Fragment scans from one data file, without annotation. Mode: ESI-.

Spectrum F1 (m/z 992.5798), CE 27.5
98.1984; 10000
125.2301; 4697
158.5699; 4500
196.5386; 4299
366.2690; 4368
438.3329; 4519
519.9769; 4719

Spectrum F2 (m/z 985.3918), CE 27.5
71.0138; 390
89.0242; 210
96.9599; 210
101.0245; 340
113.0243; 180
125.0244; 350
137.0245; 230
165.1286; 830
183.1389; 7651
184.1424; 370
227.1287; 720
253.0930; 200
463.2184; 10000
464.2214; 780

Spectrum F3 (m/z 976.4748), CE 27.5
71.0138; 3081
88.9880; 3201
96.9606; 2900
116.9284; 10000
119.9468; 1940
158.0361; 2300
223.1330; 3359
224.1376; 2749
309.2068; 2120
969.2924; 2300

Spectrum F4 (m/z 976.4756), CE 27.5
71.0139; 4236
88.9881; 8408
93.0347; 3408
116.9290; 10000
121.0292; 3408
209.1178; 3950
210.7644; 3535
217.8902; 3884
223.1351; 3152
255.2376; 3630
291.1957; 3503
489.7008; 3088
502.2084; 3088
933.1182; 3821

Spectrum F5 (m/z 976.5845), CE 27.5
70.0471; 10000
663.9096; 5288
852.8771; 4441
915.6183; 5161
922.0071; 5371

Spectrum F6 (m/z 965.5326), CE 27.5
111.0818; 120
165.1284; 2380
166.1315; 100
183.1389; 10000
184.1422; 430
209.1183; 850
227.1287; 9912
228.1318; 450

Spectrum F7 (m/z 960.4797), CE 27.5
77.9575; 4302
88.9882; 6821
95.1226; 4578
116.9284; 8022
121.0295; 6353
223.1336; 9292
293.2114; 10000
294.2129; 6133
391.8940; 4417
552.0282; 4587
682.6340; 4966
828.1541; 4600

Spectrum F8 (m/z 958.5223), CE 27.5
71.0138; 4451
75.0087; 10000
88.9878; 8550
116.9286; 7319
271.0763; 4351
395.6962; 4460

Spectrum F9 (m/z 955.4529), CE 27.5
107.0138; 570
124.0166; 690
125.0245; 690
135.0453; 270
151.0036; 1689
152.0114; 4780
178.9985; 5381
259.0608; 1620
269.0453; 3569
270.0493; 240
286.0479; 340
287.0559; 1010
433.1136; 10000
434.1169; 870

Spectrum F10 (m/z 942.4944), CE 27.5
73.0294; 280
88.9881; 140
99.9259; 1130
100.9258; 280
116.9286; 10000
117.0196; 380
117.9287; 2330
118.9264; 130
255.2334; 120

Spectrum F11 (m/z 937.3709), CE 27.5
65.0032; 230
83.0138; 240
107.0139; 430
124.0166; 570
125.0245; 620
151.0037; 1479
152.0116; 4099
178.9986; 5029
259.0610; 1429
269.0455; 3359
286.0489; 380
287.0564; 920
433.1140; 10000
434.1175; 1080

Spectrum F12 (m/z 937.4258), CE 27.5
68.9958; 610
73.0294; 170
96.9600; 100
99.9258; 1320
112.9857; 560
116.9286; 10000
117.0194; 300
117.9287; 490

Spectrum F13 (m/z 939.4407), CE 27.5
73.0294; 200
99.9258; 1250
116.9286; 10000
117.0193; 360
117.9287; 400

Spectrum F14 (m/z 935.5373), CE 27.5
71.0138; 950
96.9601; 220
177.0922; 400
192.1153; 740
205.1232; 400
207.1387; 190
211.1344; 260
220.1467; 4309
221.1544; 10000
222.1580; 590
236.1051; 8579
237.1094; 390
293.1758; 5840
294.1798; 410

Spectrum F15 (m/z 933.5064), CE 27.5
111.0815; 130
165.1284; 2240
166.1322; 120
183.1389; 10000
184.1423; 510
209.1182; 910
227.1288; 9849
228.1318; 570

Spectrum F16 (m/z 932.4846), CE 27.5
71.0139; 5269
72.9256; 3960
125.0242; 3921
209.1182; 10000
255.2334; 5269
309.8168; 4121
310.1585; 4861
468.0840; 4409
591.5284; 5571
713.0244; 5161
909.2274; 5078
910.5575; 4990

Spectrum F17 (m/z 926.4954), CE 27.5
75.0095; 3721
88.9882; 4131
105.0191; 8359
116.9286; 10000
120.0088; 3359
130.9668; 3931
209.1174; 9121
255.2334; 5601
616.3289; 4199

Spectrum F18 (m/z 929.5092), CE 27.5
87.0088; 140
88.0040; 280
88.9881; 10000
89.0244; 880
253.0934; 120
293.2122; 460
309.2069; 120
327.2180; 140
341.2339; 100
397.1352; 100

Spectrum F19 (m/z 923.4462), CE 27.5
73.0294; 360
99.0085; 100
99.9258; 1290
116.9286; 10000
117.0193; 510
117.9287; 450
209.1180; 100

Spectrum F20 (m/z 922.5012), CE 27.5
91.0533; 340
98.9943; 460
99.9258; 1331
114.9340; 690
116.9285; 10000
117.0193; 530
223.1333; 600
224.1378; 600
390.1519; 380
532.3201; 420
567.1408; 480

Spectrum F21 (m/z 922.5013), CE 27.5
68.9956; 510
73.0295; 220
99.9261; 1230
105.8879; 250
112.9857; 660
114.9344; 700
116.9286; 10000
171.8458; 230
223.1339; 450
255.2326; 540
397.1330; 270
689.8149; 240

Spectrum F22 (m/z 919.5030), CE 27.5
68.9957; 10000
70.0754; 130
71.0138; 310
89.0244; 270
101.0244; 250
112.9857; 8418
113.0241; 140
195.1391; 120
205.1225; 140
223.1339; 1490
255.2329; 1100
379.1248; 200
397.1352; 810
603.2608; 150

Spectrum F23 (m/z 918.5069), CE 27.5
78.9591; 4509
79.9572; 2310
96.9602; 4399
121.0291; 1650
141.8521; 1580
278.0653; 1899
293.2126; 10000
294.2155; 4741
474.3287; 1450
522.4214; 1440
624.3467; 1510
666.4133; 1700
820.4548; 1550
887.4730; 2130

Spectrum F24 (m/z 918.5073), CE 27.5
71.0139; 10000
96.9605; 3689
125.0243; 3701
171.1030; 5981
225.1133; 4919
269.7524; 3550
288.8446; 4280
293.2119; 7930
397.1359; 8169
549.4022; 3330
603.5607; 4041

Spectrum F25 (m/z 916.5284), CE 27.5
69.9218; 4280
71.0138; 8979
78.9190; 10000
78.9592; 5581
96.9602; 5171
116.9284; 5132
229.8343; 4341
232.1055; 5068
487.6911; 4890

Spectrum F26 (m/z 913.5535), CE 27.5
71.0140; 490
75.0087; 10000
78.9188; 490
171.1022; 630
225.1485; 830
253.0919; 2040
255.2329; 450
277.2169; 480
291.1971; 550
293.2122; 4700
309.2088; 960
341.2329; 5049
397.1339; 590
577.3217; 580

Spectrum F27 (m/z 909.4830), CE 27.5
84.0092; 140
84.9512; 130
87.0087; 200
88.0040; 280
88.9881; 10000
89.0244; 1750
89.9913; 120
209.1178; 100
253.0916; 110
255.2334; 160
293.2129; 190
337.2380; 120

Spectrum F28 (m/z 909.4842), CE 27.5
87.0086; 270
88.0040; 390
88.9880; 10000
89.0244; 1830
105.0193; 110
289.1812; 190
293.2124; 230

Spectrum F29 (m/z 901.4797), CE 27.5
96.9600; 110
125.0247; 270
131.0464; 100
146.0461; 170
165.1284; 2271
166.1321; 170
183.1390; 9849
184.1422; 650
209.1179; 710
211.1338; 120
227.1288; 10000
228.1320; 590
289.0702; 100

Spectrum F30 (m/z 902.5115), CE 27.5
392.4035; 8574
659.9790; 10000
692.9155; 9180
767.5700; 9805

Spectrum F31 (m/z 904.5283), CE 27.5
63.9924; 6866
71.0138; 6493
78.9591; 4701
79.9575; 4231
116.9285; 10000
125.0242; 4407
152.9957; 3916
161.0461; 3487
209.1181; 3791
289.1824; 5854
295.2286; 4586
312.2280; 3466
431.9082; 3423
740.5992; 4041

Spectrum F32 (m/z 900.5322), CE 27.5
67.9017; 7090
75.0086; 10000
78.9592; 6831
95.9746; 6392
112.1103; 6338
116.9288; 9229
152.9959; 6382
162.1933; 5801
188.2099; 6899
210.2251; 5981
229.1361; 8369
249.1907; 7212
417.2380; 6602

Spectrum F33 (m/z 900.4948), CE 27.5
67.0161; 1600
68.9957; 4380
112.9857; 3279
116.9285; 10000
117.9286; 2000
236.2089; 1650
321.8296; 2170
407.0958; 1949

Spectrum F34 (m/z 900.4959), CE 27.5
62.9853; 10000
135.9256; 3870
231.2626; 3711
249.2797; 3501
302.6725; 4199
357.1112; 3411
771.4325; 5029

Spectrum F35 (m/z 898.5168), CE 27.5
78.9591; 8134
88.9883; 6989
212.8556; 5037
229.2783; 8270
241.0123; 7282
255.2313; 10000
293.2113; 6403
294.2151; 7084
397.1357; 5317
458.2034; 5119
509.3347; 5385
805.7727; 6069

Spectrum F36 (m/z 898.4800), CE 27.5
62.9924; 1920
68.9377; 1510
69.8960; 1689
69.8998; 10000
69.9028; 1689
75.0087; 5200
185.1169; 1700
211.1337; 2230
255.2314; 1970
293.2130; 2000
672.9185; 1949

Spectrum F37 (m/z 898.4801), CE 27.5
62.9854; 4629
63.9925; 2681
71.0138; 5840
75.0086; 10000
77.8802; 2549
78.9592; 6421
207.1011; 5342
209.1180; 3459
291.1969; 3391
293.2126; 5752
300.1510; 2510
397.1346; 6260

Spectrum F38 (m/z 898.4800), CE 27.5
62.9852; 9639
71.0139; 10000
97.0279; 4561
207.1044; 5459
293.2105; 5210
340.9822; 5381
663.1591; 5181

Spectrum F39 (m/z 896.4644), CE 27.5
62.9852; 7690
71.0137; 5298
75.0088; 9941
88.9878; 6201
89.0244; 4771
125.0244; 6279
171.1023; 4519
174.0174; 5420
223.1341; 8169
253.0918; 6201
289.1810; 5752
293.2124; 10000
309.2081; 5039
665.2171; 4319

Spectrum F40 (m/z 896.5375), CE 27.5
62.9853; 6831
72.9930; 9722
78.9591; 9502
80.9648; 5352
88.9881; 10000
89.0241; 5439
229.0663; 6152
396.1014; 5771
400.6914; 6138
716.0594; 6460
785.1745; 5830

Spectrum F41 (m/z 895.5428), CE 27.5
88.9881; 670
101.0245; 500
195.1381; 880
197.1181; 980
223.1339; 530
235.0818; 490
253.0928; 2610
255.2333; 610
275.2004; 660
291.1963; 1230
293.2122; 10000
294.2162; 860
323.2225; 9141
324.2266; 780

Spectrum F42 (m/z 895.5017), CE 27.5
87.0088; 310
88.0039; 210
88.9880; 10000
89.0244; 2720
89.9915; 100
209.1182; 250
255.2323; 120
293.2123; 130
397.1339; 110

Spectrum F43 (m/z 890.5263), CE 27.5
61.9883; 4031
62.9255; 200
80.9169; 230
82.9541; 4170
84.0091; 10000
84.9513; 1479
195.1388; 360
218.7760; 210
223.1339; 450
253.0923; 1190
275.2014; 340
293.2121; 6670
294.2152; 430
323.7508; 220

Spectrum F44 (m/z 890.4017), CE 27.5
61.9883; 10000
116.9286; 380

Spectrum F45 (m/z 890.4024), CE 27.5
61.9883; 10000
116.9286; 540

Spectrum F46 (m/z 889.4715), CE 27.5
61.9883; 10000
71.0137; 1010
78.9591; 450
80.9651; 310
116.9286; 1130
199.0977; 480
207.1024; 750
209.1183; 1530
225.1131; 510
227.1279; 390
253.0925; 680
281.2478; 340
293.2119; 2729
737.4070; 300

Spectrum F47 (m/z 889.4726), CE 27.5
61.9883; 2380
99.9259; 1479
116.9286; 10000
117.9290; 880
171.1026; 930
209.1174; 1250
235.0816; 690
253.0923; 1530
289.1801; 2561
293.2123; 740
307.1919; 3469
309.2064; 1120
327.2178; 4541
889.4752; 3721

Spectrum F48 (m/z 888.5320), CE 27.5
61.9883; 10000

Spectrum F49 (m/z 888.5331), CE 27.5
61.9883; 10000
78.9591; 280

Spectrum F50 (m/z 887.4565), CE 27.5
61.9883; 10000
62.9854; 190
63.9925; 900
209.1180; 170
253.0930; 100
287.1664; 110
289.1803; 120
291.1969; 260
293.2120; 130
305.1767; 180
307.1911; 120

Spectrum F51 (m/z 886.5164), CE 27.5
61.9883; 10000

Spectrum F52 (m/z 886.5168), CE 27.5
61.9883; 10000

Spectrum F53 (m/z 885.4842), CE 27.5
61.9884; 480
96.9601; 350
131.0465; 130
165.1285; 1910
166.1320; 160
183.1390; 9541
184.1423; 450
209.1181; 480
211.1338; 480
227.1288; 10000
228.1317; 660

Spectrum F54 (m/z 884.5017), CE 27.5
61.9883; 10000
63.9624; 190
79.9574; 520
215.1286; 270
291.1969; 160
293.2122; 170
309.2072; 150

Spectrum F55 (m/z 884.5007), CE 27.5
61.9883; 10000

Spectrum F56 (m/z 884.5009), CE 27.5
61.9883; 10000

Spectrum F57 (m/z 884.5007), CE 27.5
61.9883; 10000

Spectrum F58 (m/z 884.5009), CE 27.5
61.9883; 10000

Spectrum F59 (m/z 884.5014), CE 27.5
61.9883; 10000

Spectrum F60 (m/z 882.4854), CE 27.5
61.9883; 10000

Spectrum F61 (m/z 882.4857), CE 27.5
61.9883; 10000

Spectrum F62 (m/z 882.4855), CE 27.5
61.9883; 10000

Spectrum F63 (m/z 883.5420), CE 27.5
61.9883; 10000
85.0294; 230
171.1025; 690
211.1344; 170
253.0927; 640
277.2170; 1060
291.1971; 150
293.2138; 150
295.2271; 420
309.2070; 520
327.2173; 1650
328.2216; 140
545.2985; 180
563.3099; 190

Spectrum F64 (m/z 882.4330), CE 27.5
61.9883; 10000

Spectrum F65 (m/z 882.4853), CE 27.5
61.9883; 10000

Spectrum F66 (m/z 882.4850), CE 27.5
61.9883; 10000

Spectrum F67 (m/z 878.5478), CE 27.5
61.9883; 10000
78.9591; 240
80.9652; 160

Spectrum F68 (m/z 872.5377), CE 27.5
61.9883; 10000

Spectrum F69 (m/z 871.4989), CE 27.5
61.9883; 10000
63.9927; 160
71.0137; 150
79.9573; 230
80.9651; 480
82.9607; 160
209.1177; 210
211.1335; 150
277.2175; 120
291.1980; 150
293.2117; 260
323.2223; 230
397.1363; 180
871.4869; 950

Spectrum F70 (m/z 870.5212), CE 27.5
61.9883; 10000

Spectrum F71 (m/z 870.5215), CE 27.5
61.9883; 10000

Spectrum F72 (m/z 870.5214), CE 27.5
61.9883; 10000
78.9190; 120
80.9168; 110
80.9651; 170

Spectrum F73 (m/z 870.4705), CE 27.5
61.9883; 10000

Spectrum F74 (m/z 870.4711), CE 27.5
61.9883; 10000

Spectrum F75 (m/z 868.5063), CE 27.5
61.9883; 10000

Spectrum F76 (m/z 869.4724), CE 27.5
61.9883; 10000
71.0138; 350
78.9859; 150
79.9574; 1420
80.9652; 2310
94.9810; 530
134.9754; 200
148.9914; 220
152.9863; 180
164.9866; 350
171.1029; 150
225.0077; 710
255.2330; 150
869.4725; 3091

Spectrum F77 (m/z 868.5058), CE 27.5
61.9883; 10000

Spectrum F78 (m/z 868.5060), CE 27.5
61.9883; 10000

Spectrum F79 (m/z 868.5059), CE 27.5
61.9883; 10000

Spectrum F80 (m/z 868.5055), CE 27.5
61.9883; 10000
295.2277; 200

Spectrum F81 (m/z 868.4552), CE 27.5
61.9883; 10000

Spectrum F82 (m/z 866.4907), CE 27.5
61.9883; 10000

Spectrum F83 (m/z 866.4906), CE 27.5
61.9883; 10000

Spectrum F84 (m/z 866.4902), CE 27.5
61.9883; 10000

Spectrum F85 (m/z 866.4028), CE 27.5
61.9883; 10000
209.1181; 220
277.2173; 100

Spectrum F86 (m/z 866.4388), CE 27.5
61.9883; 10000

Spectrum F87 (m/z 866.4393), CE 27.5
61.9883; 10000

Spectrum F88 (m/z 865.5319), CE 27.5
61.9883; 10000
71.0138; 330
101.0243; 230
113.0972; 540
116.9285; 210
195.1392; 370
235.0825; 270
253.0927; 890
275.2008; 420
291.1977; 240
293.2121; 9941
294.2154; 870
295.2271; 230
529.3016; 430

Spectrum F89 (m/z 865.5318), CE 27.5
61.9883; 10000
71.0139; 430
79.9574; 560
80.9651; 2050
94.9808; 510
164.9857; 440
211.1338; 1390
225.0077; 650
235.0821; 320
253.0926; 360
277.2170; 3870
278.2219; 430
291.1966; 1370
293.2129; 380

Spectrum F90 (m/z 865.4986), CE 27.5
61.9883; 7881
71.0138; 830
78.9859; 670
79.9573; 1930
80.9652; 7900
94.9809; 1600
106.9809; 370
125.0244; 350
134.9759; 640
148.9912; 700
152.9866; 700
164.9862; 1400
225.0074; 2300
865.4983; 10000

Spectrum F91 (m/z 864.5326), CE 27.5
61.9883; 10000
277.2175; 160
309.2072; 140

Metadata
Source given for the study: Saraca dives
MS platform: Q Exactive
Data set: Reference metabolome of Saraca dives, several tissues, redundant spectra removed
